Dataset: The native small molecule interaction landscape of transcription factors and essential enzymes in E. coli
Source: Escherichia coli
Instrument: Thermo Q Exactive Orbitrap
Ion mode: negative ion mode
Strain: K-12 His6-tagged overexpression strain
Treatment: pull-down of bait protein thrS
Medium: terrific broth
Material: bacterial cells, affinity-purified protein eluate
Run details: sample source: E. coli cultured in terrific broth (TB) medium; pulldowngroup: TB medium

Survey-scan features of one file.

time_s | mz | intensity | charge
64 | 218.949 | 5.6e5 | -
64 | 848.759 | 5.6e5 | -
64 | 375.933 | 5.4e5 | -
64 | 532.881 | 4.7e5 | -
64 | 258.942 | 4.6e5 | -
64 | 338.929 | 3.6e5 | -
64 | 115.075 | 3.3e5 | -
64 | 728.751 | 2.8e5 | -
64 | 129.091 | 2.6e5 | -
64 | 154.993 | 2.5e5 | -
64 | 272.958 | 2.4e5 | -
64 | 495.877 | 2.4e5 | -
64 | 662.771 | 2.3e5 | -
64 | 295.946 | 1.8e5 | -
65 | 359.902 | 9.7e6 | 1
65 | 227.958 | 6.2e6 | -
65 | 187.966 | 5.1e6 | -
65 | 253.938 | 3.2e6 | -
65 | 464.893 | 2.3e6 | -
65 | 361.918 | 1.9e6 | -
65 | 677.795 | 1.6e6 | -
65 | 717.788 | 1.5e6 | -
65 | 467.882 | 1.2e6 | -
65 | 570.858 | 1.2e6 | -
65 | 533.854 | 1.0e6 | -
65 | 171.138 | 1.0e6 | -
65 | 398.922 | 7.7e5 | -
65 | 333.923 | 6.7e5 | -
65 | 573.847 | 6.4e5 | -
65 | 679.811 | 5.1e5 | -
65 | 441.905 | 5.1e5 | -
65 | 745.783 | 4.7e5 | -
65 | 851.747 | 4.7e5 | -
65 | 364.906 | 4.6e5 | -
65 | 732.271 | 4.2e5 | -
65 | 598.853 | 4.0e5 | -
65 | 730.777 | 3.9e5 | -
65 | 588.793 | 3.2e5 | -
65 | 293.175 | 3.1e5 | -
65 | 127.000 | 3.0e5 | -
65 | 481.899 | 2.9e5 | -
65 | 271.949 | 2.8e5 | -
65 | 782.788 | 2.8e5 | -
65 | 547.869 | 2.7e5 | -
65 | 244.962 | 2.6e5 | -
65 | 647.291 | 2.6e5 | 2
65 | 694.801 | 2.6e5 | -
65 | 128.979 | 2.5e5 | -
65 | 378.922 | 2.5e5 | -
65 | 800.763 | 2.4e5 | -
65 | 1082.659 | 2.4e5 | -
65 | 781.732 | 2.2e5 | -
65 | 840.756 | 2.1e5 | -
65 | 401.910 | 2.0e5 | -
67 | 824.724 | 1.1e7 | 1
67 | 293.931 | 9.9e6 | 1
67 | 718.760 | 9.5e6 | 1
67 | 399.895 | 7.7e6 | -
67 | 930.688 | 7.5e6 | 1
67 | 665.778 | 5.6e6 | 1
67 | 465.866 | 5.5e6 | 1
67 | 685.774 | 4.6e6 | 1
67 | 1036.652 | 4.5e6 | 1
67 | 632.792 | 4.2e6 | 1
67 | 652.788 | 4.1e6 | 1
67 | 738.756 | 4.1e6 | 1
67 | 505.859 | 3.8e6 | 1
67 | 296.919 | 3.7e6 | -
67 | 362.891 | 3.6e6 | -
67 | 559.813 | 3.3e6 | 1
67 | 771.742 | 3.2e6 | 1
67 | 791.738 | 3.1e6 | 1
67 | 571.831 | 2.8e6 | -
67 | 758.752 | 2.6e6 | 1
67 | 844.720 | 2.5e6 | 1
67 | 908.705 | 2.5e6 | 1
67 | 611.823 | 2.4e6 | -
67 | 897.703 | 2.3e6 | 1
67 | 1014.669 | 2.2e6 | 1
67 | 802.739 | 2.1e6 | -
67 | 877.706 | 2.1e6 | 1
67 | 480.852 | 1.9e6 | -
67 | 983.670 | 1.9e6 | 1
67 | 823.752 | 1.8e6 | -
67 | 646.789 | 1.8e6 | 1
67 | 950.684 | 1.7e6 | 1
67 | 783.759 | 1.6e6 | 1
67 | 699.772 | 1.6e6 | 1
67 | 508.848 | 1.6e6 | -
67 | 895.367 | 1.5e6 | -
67 | 574.819 | 1.4e6 | -
67 | 873.377 | 1.4e6 | -
67 | 838.055 | 1.4e6 | -
67 | 864.716 | 1.4e6 | 1
67 | 1116.637 | 1.4e6 | -
67 | 751.259 | 1.3e6 | 1
67 | 1142.615 | 1.3e6 | 1
67 | 1003.666 | 1.3e6 | 1
67 | 204.970 | 1.3e6 | -
67 | 230.947 | 1.3e6 | -
